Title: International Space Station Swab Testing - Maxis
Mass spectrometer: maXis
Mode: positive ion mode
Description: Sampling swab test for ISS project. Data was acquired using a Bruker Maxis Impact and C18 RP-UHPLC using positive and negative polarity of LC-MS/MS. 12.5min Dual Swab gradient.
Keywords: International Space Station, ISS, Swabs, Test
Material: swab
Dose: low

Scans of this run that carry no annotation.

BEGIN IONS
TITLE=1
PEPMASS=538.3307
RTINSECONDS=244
73.0295 9
87.0440 14
89.0610 72
102.0684 43
124.0801 19
133.0867 100
151.0400 10
155.1002 7
177.1122 32
230.0698 16
233.0816 15
241.0770 14
251.1635 11
259.0875 8
261.1025 8
277.0975 17
283.1188 9
285.0653 8
291.1218 8
325.1308 17
327.1443 11
331.1505 11
333.0642 9
337.1087 27
339.1141 12
443.1948 10
535.2921 16
536.3013 10
END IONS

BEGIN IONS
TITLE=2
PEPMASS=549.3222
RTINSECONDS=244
89.0615 13
124.0800 3
133.0862 22
143.1062 2
144.0780 8
177.1124 10
221.1417 3
233.0802 21
234.0835 3
259.0854 3
277.1009 3
337.1064 100
337.1628 3
338.1100 21
338.1610 2
339.1102 4
365.1354 3
365.1957 6
547.2956 3
END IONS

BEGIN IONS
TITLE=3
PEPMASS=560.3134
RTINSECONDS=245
89.0609 4
133.0862 3
144.0770 4
149.0606 3
177.1148 5
209.1144 2
233.0810 6
243.0930 2
249.1473 3
261.1040 7
263.1264 2
277.0972 3
305.1469 2
333.1686 2
337.1068 11
347.1542 2
347.1876 3
349.1671 7
349.2068 5
351.1472 2
351.1801 5
351.2152 5
367.1750 2
401.1868 3
557.3077 7
557.8017 6
558.3146 3
560.3135 100
END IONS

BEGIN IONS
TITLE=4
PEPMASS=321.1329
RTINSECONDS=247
95.0852 1
105.0347 2
105.0705 2
107.0518 1
123.0431 1
123.0824 3
125.0967 1
149.0557 1
149.0979 2
155.0704 1
158.1003 1
167.0401 1
171.1172 2
176.1054 1
187.1083 1
191.0539 1
205.0830 1
209.0699 1
215.0231 1
219.0994 1
229.1627 1
261.1452 1
271.0836 1
303.1991 1
305.1714 1
319.1153 1
319.1562 3
321.1335 100
END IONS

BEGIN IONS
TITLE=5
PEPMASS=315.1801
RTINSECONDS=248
105.0344 32
106.0380 3
121.1007 2
149.0608 80
150.0640 11
315.1800 100
END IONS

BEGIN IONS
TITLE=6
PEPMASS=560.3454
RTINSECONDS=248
89.0606 27
124.0826 13
133.0858 23
155.1034 8
165.0925 7
177.1105 7
181.0863 7
233.0826 24
247.0897 7
249.0402 6
285.0707 6
289.1023 8
291.1598 8
301.0979 6
303.1157 6
335.1806 7
337.1101 28
347.1797 11
349.1675 68
349.2011 100
350.1686 25
350.2041 26
351.1198 6
351.1838 12
351.2160 17
352.2169 7
353.1566 21
401.1794 7
END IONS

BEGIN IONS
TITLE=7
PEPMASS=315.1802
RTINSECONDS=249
81.0713 1
97.0664 1
97.1026 1
98.9763 3
105.0344 13
107.0505 6
107.0872 1
108.0520 1
116.9866 1
123.0821 1
125.0975 1
137.0990 1
147.0800 1
149.0610 28
150.0652 2
152.9871 1
158.9980 2
167.1073 1
169.0882 1
170.9969 1
182.9991 2
201.0064 1
219.0183 1
249.0309 1
255.1584 1
256.1616 1
267.0933 1
315.1804 100
END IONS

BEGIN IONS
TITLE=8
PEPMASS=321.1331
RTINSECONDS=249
99.0409 6
105.0335 8
105.0697 10
107.0496 8
121.0845 6
121.1078 6
123.0433 9
123.0823 10
133.1037 7
135.0802 9
142.9986 6
145.1032 9
149.0604 11
149.0977 6
191.0639 6
203.0537 6
207.1032 7
209.0821 6
241.0736 5
243.0936 6
249.0816 6
249.1454 7
255.0936 6
265.0739 6
305.1756 11
319.1524 17
319.1820 7
321.1334 100
END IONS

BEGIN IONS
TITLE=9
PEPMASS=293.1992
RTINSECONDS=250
95.0845 11
99.0458 7
101.0607 100
105.0720 8
107.0861 8
109.0651 9
109.1012 7
119.0856 10
121.1025 13
123.0818 8
131.0843 9
135.0834 12
145.1019 11
147.1171 15
149.0596 6
149.0975 13
151.1121 9
153.0917 8
160.9927 50
173.0572 7
179.0026 43
197.0139 44
197.1332 7
215.0237 33
215.1443 8
245.0736 7
291.1569 21
291.2247 10
END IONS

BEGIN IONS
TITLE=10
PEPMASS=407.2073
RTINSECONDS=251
97.0647 3
123.0814 11
125.0613 4
125.0974 9
149.0611 3
153.0924 3
199.0985 4
209.0788 4
213.1127 6
219.1492 5
231.1200 4
233.0789 4
233.1188 5
237.1616 14
243.1248 4
249.1114 6
251.1266 68
252.1310 8
265.1457 5
275.1250 4
293.1403 8
309.1722 4
389.1953 18
390.1960 4
391.2104 4
405.1928 35
405.2295 10
407.2082 100
END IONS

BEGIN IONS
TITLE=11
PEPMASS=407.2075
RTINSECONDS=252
97.1025 3
121.0662 3
149.0609 4
163.0750 3
167.0675 4
181.0503 4
191.1096 3
191.1521 3
197.0107 3
215.1296 21
219.1505 18
233.0750 5
233.1159 6
237.1618 28
245.0737 3
245.1381 3
249.1124 6
251.1267 56
252.1309 8
265.1064 3
265.1424 4
266.1452 4
293.1353 11
294.1367 3
309.1660 4
389.1971 19
405.1925 29
407.2073 100
END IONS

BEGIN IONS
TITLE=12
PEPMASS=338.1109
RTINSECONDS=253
73.0300 31
91.0524 49
95.0874 31
105.0328 39
107.0879 33
121.1022 33
123.0824 41
131.0020 35
133.1054 29
149.0576 73
149.0952 38
153.0947 36
159.1104 33
160.9928 33
179.0024 100
183.1032 32
187.1121 39
197.0119 72
208.1030 31
215.0216 59
249.0486 29
278.1424 29
285.0633 32
318.2239 28
320.1851 33
336.1879 66
336.2168 68
338.1105 30
END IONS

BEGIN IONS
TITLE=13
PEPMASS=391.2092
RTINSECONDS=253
227.1295 5
245.1391 3
251.1271 4
333.1735 2
373.2024 6
389.1969 3
389.2538 100
391.2127 31
END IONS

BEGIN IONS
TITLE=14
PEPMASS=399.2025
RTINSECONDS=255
97.0665 5
111.0817 7
123.0796 8
125.0610 7
125.0975 11
127.1143 5
135.0785 5
137.0986 5
139.0752 7
149.0600 6
149.0952 6
151.0385 5
160.9932 5
165.0883 6
167.9945 9
177.0920 6
179.1143 7
197.1312 5
215.0316 5
227.0611 5
237.1114 5
271.1515 5
301.1037 5
315.0869 6
358.0948 8
397.1865 17
397.2234 11
399.2028 100
END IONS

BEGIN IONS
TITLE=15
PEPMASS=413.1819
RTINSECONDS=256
95.0880 11
121.1027 9
125.0605 13
125.0973 9
135.0808 10
137.0965 10
141.0938 9
147.0803 10
149.0957 20
153.0927 15
177.0907 9
185.0849 9
193.1222 9
197.0135 8
203.0979 8
209.1178 17
211.0640 15
221.1125 12
229.0735 10
245.0733 23
247.0873 30
263.0786 14
273.1078 9
351.1481 10
393.2023 8
411.2029 42
411.2556 14
413.1835 100
END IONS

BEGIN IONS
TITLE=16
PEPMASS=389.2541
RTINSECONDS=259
125.0963 1
135.0808 1
149.0553 1
167.0720 1
171.1013 1
215.0250 1
227.1262 1
235.0962 1
289.0973 1
333.1673 1
373.1996 1
387.1813 1
387.2380 28
389.2543 100
END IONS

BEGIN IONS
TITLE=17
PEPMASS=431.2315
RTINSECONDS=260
81.0721 2
97.1016 5
105.0342 3
111.0827 3
123.0825 4
125.0609 2
125.0975 11
139.0749 5
151.0770 3
163.0311 2
167.0728 5
171.1019 4
189.1142 3
227.1271 4
230.0721 4
233.0800 100
234.0851 9
235.1320 2
245.1382 2
267.0583 2
271.0868 2
END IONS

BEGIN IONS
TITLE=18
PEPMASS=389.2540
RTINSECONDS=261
91.0568 2
97.0664 2
109.0671 2
119.0888 2
123.0812 2
123.1170 1
133.0999 2
153.0911 2
160.9927 4
161.0969 1
167.1066 2
181.0457 1
193.0994 2
211.0665 2
215.0258 2
233.0742 2
251.1287 5
253.0767 2
267.0560 2
273.1047 2
285.0676 3
292.0543 2
371.2119 1
373.2040 4
387.1422 2
387.1844 4
387.2383 50
389.2547 100
END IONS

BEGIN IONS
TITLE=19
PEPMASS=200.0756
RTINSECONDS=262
65.0426 4
71.0879 2
85.0292 3
91.0556 100
92.0579 11
95.0863 9
99.0474 4
99.0823 4
104.9324 3
106.0416 2
109.0647 2
113.0594 2
119.0616 4
119.0847 3
127.1161 2
129.0704 2
137.0950 2
155.0160 3
155.1076 3
END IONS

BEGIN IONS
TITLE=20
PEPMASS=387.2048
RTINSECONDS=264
81.0709 42
83.0853 64
95.0494 35
99.0459 32
105.0718 39
107.0881 58
111.0808 72
123.0789 45
125.0612 65
125.0967 100
127.1133 31
131.0876 49
137.0646 38
139.0766 62
141.0972 33
143.0712 41
149.0974 60
151.0751 41
161.0971 31
167.0715 35
171.1061 30
183.1005 46
213.1160 62
227.1276 37
233.0794 44
241.0767 43
371.1850 32
385.2195 45
END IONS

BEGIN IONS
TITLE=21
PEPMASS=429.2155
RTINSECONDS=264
83.0871 6
91.0548 6
95.0871 12
97.1030 8
99.0440 8
107.0877 7
123.0820 6
125.0988 15
135.0807 6
137.0977 8
139.0756 13
143.0854 5
151.0779 11
167.0727 8
171.1051 13
183.0634 15
189.1126 10
209.0807 6
211.0902 8
227.1300 11
233.0793 51
245.1394 7
247.0888 5
267.0572 7
267.1229 8
268.0657 5
285.0652 6
427.1968 100
END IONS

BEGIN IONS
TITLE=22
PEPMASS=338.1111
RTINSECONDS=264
93.0720 6
95.0852 8
97.0685 5
98.0615 5
107.0870 9
109.0649 12
123.0788 5
133.1023 11
147.0815 5
149.0581 5
153.0915 7
155.0867 5
159.1197 7
160.9898 8
161.0988 9
167.0698 7
179.0050 9
193.1016 5
197.0114 8
211.0637 5
215.0258 6
227.0596 5
271.0989 4
285.0676 6
319.1922 6
335.1862 26
336.1892 100
338.1129 12
END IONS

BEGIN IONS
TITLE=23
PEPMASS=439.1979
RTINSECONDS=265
105.0348 2
119.0867 2
123.0815 3
125.0607 4
133.1018 3
135.0842 2
161.0979 2
167.0730 3
189.1181 3
195.0324 3
195.0647 9
197.0137 3
209.0796 9
213.1455 4
227.0604 3
231.0569 4
231.1273 3
233.0798 52
234.0855 3
263.0826 3
265.1036 3
267.1255 3
287.0858 5
436.2502 5
437.2196 9
437.2511 12
437.2847 11
439.1971 100
END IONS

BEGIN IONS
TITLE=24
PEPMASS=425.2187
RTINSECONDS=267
97.1022 13
99.0461 5
123.0433 8
125.0598 13
126.1017 7
143.0729 8
171.1051 9
189.1133 6
199.0966 14
209.0792 54
213.1145 5
213.1503 8
217.1452 9
227.1293 33
231.0562 6
239.0913 5
245.1395 11
246.1407 6
265.1078 11
267.1226 8
273.1001 6
291.1190 7
301.1009 6
379.2127 6
409.1845 7
422.2238 6
423.2033 68
425.2170 100
END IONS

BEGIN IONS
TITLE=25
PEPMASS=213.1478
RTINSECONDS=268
77.0399 8
79.0570 3
91.0544 3
95.0495 5
105.0347 100
105.0705 3
106.0385 13
107.0384 2
149.0604 45
150.0646 9
END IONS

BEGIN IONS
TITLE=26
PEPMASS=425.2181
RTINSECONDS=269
93.0711 1
99.0457 1
107.0861 1
111.0826 1
119.0850 1
123.0429 1
125.0980 2
151.0745 1
163.0743 1
163.1120 1
177.0922 1
195.0318 1
209.0796 9
210.0813 1
211.0940 1
213.0466 1
217.1440 1
227.1300 2
245.1400 2
249.0678 2
249.1078 1
251.1608 1
265.1081 3
266.1059 1
267.1182 1
351.2159 1
423.2060 9
425.2177 100
END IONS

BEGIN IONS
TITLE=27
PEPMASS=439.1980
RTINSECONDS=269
105.0357 7
123.0460 5
123.0847 4
133.0635 4
153.0905 8
160.9957 4
163.0762 8
177.0940 6
179.0066 5
195.0654 8
197.0120 4
227.0608 4
233.0805 58
239.1322 4
245.0721 6
253.0168 4
261.1092 4
263.0830 6
296.0976 4
304.1949 4
379.2250 4
419.2468 4
419.2807 5
436.2454 11
437.2167 21
437.2541 35
437.2965 22
439.1960 100
END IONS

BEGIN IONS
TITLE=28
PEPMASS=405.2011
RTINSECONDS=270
83.0853 24
97.1028 42
107.0875 21
111.0807 30
123.0810 85
125.0618 29
125.0971 69
139.0764 19
149.0964 21
151.0764 45
157.0863 28
160.9926 23
171.1029 43
189.1128 19
197.0144 22
199.0974 23
213.1142 54
215.0246 18
217.1076 19
217.1442 43
227.1299 93
231.1233 37
243.1245 34
245.1404 36
249.1111 100
355.2166 18
373.2271 32
403.1776 18
END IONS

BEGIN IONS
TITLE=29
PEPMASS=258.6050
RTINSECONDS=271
95.0515 3
105.0347 100
106.0386 7
115.0088 4
121.1022 3
133.0199 2
147.9851 3
160.9919 33
162.9951 2
163.0767 27
164.0791 5
165.9964 4
179.0029 46
180.0034 3
184.0072 3
191.0598 3
197.0140 45
198.0163 3
202.0153 4
215.0250 36
216.0317 4
243.1598 4
END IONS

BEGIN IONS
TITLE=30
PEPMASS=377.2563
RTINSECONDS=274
97.1022 5
105.0346 27
107.0871 3
125.0973 8
143.1088 3
149.0606 4
160.9923 17
163.0764 5
165.0562 3
173.0496 4
179.0030 18
180.0074 2
191.0604 6
197.0138 23
209.0730 7
215.0240 21
217.1445 13
249.1046 6
258.1031 100
259.1066 6
260.0999 2
267.1122 3
277.0775 7
295.0869 27
296.0912 4
313.0978 19
314.1021 2
359.2460 6
END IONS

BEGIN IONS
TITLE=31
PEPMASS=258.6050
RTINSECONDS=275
77.0400 5
95.0496 3
105.0346 100
106.0375 10
112.9925 6
115.0077 5
131.0034 3
133.0183 4
147.9842 4
160.9924 69
161.9963 6
163.0768 28
164.0794 4
165.9958 5
173.0491 3
175.0081 4
179.0031 70
180.0067 6
184.0067 4
191.0603 5
193.0181 5
197.0137 76
198.0165 5
209.0711 3
211.0295 6
215.0246 64
216.0269 4
233.0345 4
END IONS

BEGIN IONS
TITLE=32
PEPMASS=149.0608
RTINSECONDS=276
77.0401 31
91.0572 4
95.0504 22
105.0345 100
106.0396 14
112.9934 4
149.0623 15
END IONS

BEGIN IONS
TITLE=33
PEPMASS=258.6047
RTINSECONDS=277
77.0405 4
105.0348 100
106.0381 10
112.9924 5
115.0079 3
133.0187 3
147.9841 5
160.9922 55
161.9963 5
163.0764 22
164.0802 4
165.9946 6
173.0495 3
175.0081 5
179.0031 64
180.0074 6
184.0066 5
191.0615 4
193.0184 4
197.0135 68
198.0173 6
202.0164 3
209.0700 2
211.0307 4
215.0245 57
216.0276 6
229.0399 3
233.0352 3
END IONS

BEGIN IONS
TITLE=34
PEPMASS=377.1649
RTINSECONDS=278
105.0350 48
106.0390 3
115.0098 3
133.0180 3
149.0614 5
160.9921 35
161.9960 3
163.0767 8
173.0514 5
179.0032 36
180.0063 3
191.0600 14
197.0144 40
198.0162 3
209.0723 8
215.0249 41
216.0277 3
249.1025 4
255.0559 4
258.1035 100
259.1070 6
277.0772 9
295.0885 37
296.0899 5
313.0979 25
314.1014 3
374.2281 3
375.2280 4
END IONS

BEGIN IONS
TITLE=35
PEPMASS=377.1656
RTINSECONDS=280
105.0348 30
145.0713 8
160.9925 53
161.9959 5
173.0502 12
179.0034 60
180.0064 5
189.0455 4
191.0606 15
197.0140 64
197.0847 26
198.0175 5
206.0896 13
209.0701 11
215.0247 62
216.0275 5
233.0353 4
237.0458 6
255.0568 5
258.1035 100
259.1059 7
277.0773 34
278.0810 5
289.1361 4
295.0882 70
296.0915 10
313.0989 29
314.1022 4
END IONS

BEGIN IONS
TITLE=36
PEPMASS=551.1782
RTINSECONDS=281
160.9927 27
179.0032 30
191.0611 3
197.0139 37
198.0176 4
215.0247 43
216.0283 3
219.0346 4
237.0463 6
255.0573 8
258.1026 3
277.0776 34
278.0811 5
295.0884 100
296.0913 14
313.0549 37
313.0990 83
314.0564 4
314.1027 11
315.0525 12
331.0645 91
332.0686 12
333.0625 32
399.1152 10
417.1307 5
515.2006 11
516.2031 4
549.3157 3
END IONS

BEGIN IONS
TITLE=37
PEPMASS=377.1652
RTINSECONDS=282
105.0349 36
136.0663 4
145.0712 9
154.0763 5
160.9926 50
163.0770 4
173.0502 11
179.0030 57
180.0065 5
189.0450 4
191.0605 16
197.0139 68
197.0845 26
198.0171 4
206.0896 14
209.0706 10
215.0243 63
216.0278 6
237.0459 4
255.0558 4
258.1034 100
259.1060 6
277.0771 32
278.0807 6
289.1340 5
295.0879 70
296.0917 10
313.0988 30
END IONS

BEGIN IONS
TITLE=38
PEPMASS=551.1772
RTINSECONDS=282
160.9932 27
179.0030 32
197.0135 35
215.0246 41
216.0312 4
219.0354 6
237.0454 7
255.0563 7
258.1047 4
261.1118 6
277.0772 30
278.0804 4
295.0880 100
296.0902 15
313.0538 36
313.0989 90
313.1596 4
314.0586 7
314.1022 11
315.0512 13
331.0652 82
332.0684 12
333.0627 30
334.0658 3
399.1170 8
417.1250 4
515.1996 14
549.3116 6
END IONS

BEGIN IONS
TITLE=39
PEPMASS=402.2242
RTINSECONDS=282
79.0568 4
81.0705 4
83.0871 24
93.0709 4
97.1025 48
107.0868 21
109.1009 4
111.0827 7
125.0975 100
126.1008 4
135.0817 8
139.0773 3
143.1086 10
153.0925 13
157.0885 8
163.0772 3
171.1028 70
189.1140 41
213.1134 4
217.1454 68
218.1483 4
227.1288 44
245.1402 62
246.1438 5
277.1817 3
295.1929 3
369.2303 13
387.2406 17
END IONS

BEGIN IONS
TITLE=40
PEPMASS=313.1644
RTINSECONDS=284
81.0721 8
83.0863 6
93.0701 8
95.0861 7
97.1018 6
105.0344 60
105.0715 6
107.0865 10
109.1033 12
119.0872 9
121.1035 10
125.0948 6
131.0868 12
133.1016 8
135.1166 6
137.0959 9
147.0796 7
149.0607 100
150.0633 8
160.9922 18
165.1300 8
171.1199 7
179.0023 10
197.0145 16
215.0241 13
271.1552 7
277.2211 6
313.1641 21
END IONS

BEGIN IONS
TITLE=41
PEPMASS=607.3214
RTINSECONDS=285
211.0689 4
229.0742 6
247.0882 7
251.1004 2
261.1127 13
262.1161 3
269.1063 8
287.1196 8
333.1739 5
351.1864 16
352.1916 3
353.2281 3
365.1393 6
366.1422 10
367.1381 7
367.2098 6
369.1986 92
370.2013 17
371.2040 3
385.1893 3
387.2084 100
388.2126 21
389.2166 3
443.1972 3
605.2906 3
605.3332 3
607.3201 7
END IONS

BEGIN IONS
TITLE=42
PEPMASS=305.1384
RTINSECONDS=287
81.0714 6
95.0497 3
95.0866 6
105.0345 11
139.0782 4
145.1023 4
149.0976 6
153.0056 3
160.9935 16
165.0900 6
173.0493 4
179.0035 19
183.0990 20
185.0565 4
189.0482 4
197.0157 13
211.0676 4
215.0222 17
225.1622 4
229.0774 6
237.1048 9
243.0904 4
245.0725 3
247.0933 8
251.0939 3
287.1216 5
288.2352 4
305.1375 100
END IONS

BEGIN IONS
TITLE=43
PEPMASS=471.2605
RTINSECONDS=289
149.0617 4
175.1131 3
233.0795 27
234.0845 4
259.0955 7
261.1118 100
262.1160 15
469.2422 6
471.2616 17
END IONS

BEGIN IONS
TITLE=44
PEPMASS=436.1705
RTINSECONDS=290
105.0706 2
131.0862 4
133.1028 10
142.0789 6
157.1027 6
175.1132 33
176.1185 4
193.1229 3
233.0787 2
235.1346 58
236.1373 10
243.0883 4
313.1279 2
317.1387 21
318.1439 4
347.1116 5
377.1604 51
378.1651 11
433.2202 3
433.2608 3
434.2267 2
436.1696 100
END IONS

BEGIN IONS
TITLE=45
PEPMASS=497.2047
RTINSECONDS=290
95.0503 2
117.0710 9
131.0857 3
133.1020 4
157.1033 3
175.1132 10
235.1346 2
257.1168 4
259.0959 48
260.0996 7
261.1121 100
262.1153 11
317.1395 9
377.1606 20
378.1642 5
437.1820 25
438.1839 7
497.2030 23
END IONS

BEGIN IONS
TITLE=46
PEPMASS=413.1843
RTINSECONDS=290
89.0603 4
95.0502 4
105.0343 22
105.0704 3
113.0605 4
115.0400 5
117.0707 5
119.0879 2
121.0652 2
125.0961 3
129.0725 4
131.0868 8
133.1021 6
142.0762 3
147.0816 3
147.1190 2
149.0608 100
150.0649 9
157.1039 4
159.0659 4
167.1055 2
175.1128 10
179.0050 3
193.0881 3
215.0201 3
235.1363 10
261.1129 6
411.2300 3
END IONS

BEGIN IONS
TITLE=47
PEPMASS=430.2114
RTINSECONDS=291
105.0330 8
107.0872 11
111.0808 6
113.0606 9
117.0722 9
125.0976 30
131.0864 8
133.0669 7
133.1026 15
142.0787 8
149.0610 100
150.0640 12
153.0924 7
157.1000 7
159.0676 7
171.1015 25
175.1137 52
189.1110 9
213.1140 8
227.1293 40
235.1335 95
236.1369 13
239.1341 8
243.1195 6
245.1392 23
261.1103 7
427.2280 12
428.2421 7
END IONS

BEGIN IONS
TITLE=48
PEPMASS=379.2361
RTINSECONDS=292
105.0353 13
107.0864 11
109.0649 8
111.0447 33
145.1018 9
147.0453 10
149.0228 65
155.0717 100
163.1339 10
167.1075 9
173.0818 48
174.0862 14
191.0712 10
193.0512 27
197.0126 24
215.0243 8
217.1098 31
229.1250 11
245.0723 9
257.0959 9
257.1199 23
261.1076 8
261.1341 8
301.0987 9
319.1562 82
363.1858 42
377.1958 18
377.2363 12
END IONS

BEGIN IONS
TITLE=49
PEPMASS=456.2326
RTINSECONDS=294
97.1024 14
125.0984 16
131.0870 5
149.0614 5
153.0932 5
157.1035 5
171.1020 21
175.1109 6
189.1125 20
211.0961 88
215.1309 15
227.1274 8
229.0911 10
233.0811 6
245.1395 41
246.1405 6
247.1013 5
249.1046 5
261.1076 10
267.1212 91
268.1262 19
281.1366 8
285.1327 6
437.2206 5
453.1729 5
453.2199 5
453.2819 6
456.2324 100
END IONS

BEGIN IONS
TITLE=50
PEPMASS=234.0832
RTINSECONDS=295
81.0715 6
93.0717 5
97.1014 11
105.0370 6
105.0720 4
119.0160 6
131.0024 13
137.0263 5
149.0149 6
153.0238 36
157.0188 5
165.0217 12
167.0781 5
171.0335 44
179.0346 10
183.0352 10
189.0444 43
191.0380 9
193.0392 9
197.0518 7
199.0667 11
201.0461 10
207.0562 10
209.0502 73
215.0608 7
227.0601 100
228.0640 11
231.0568 6
END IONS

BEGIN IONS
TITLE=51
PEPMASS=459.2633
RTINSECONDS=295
97.1020 5
125.0970 7
171.1024 4
189.1117 3
215.1289 12
216.1324 3
227.1300 4
233.0799 2
261.1130 3
287.1091 4
383.1698 2
455.2298 2
456.2324 100
457.2338 29
END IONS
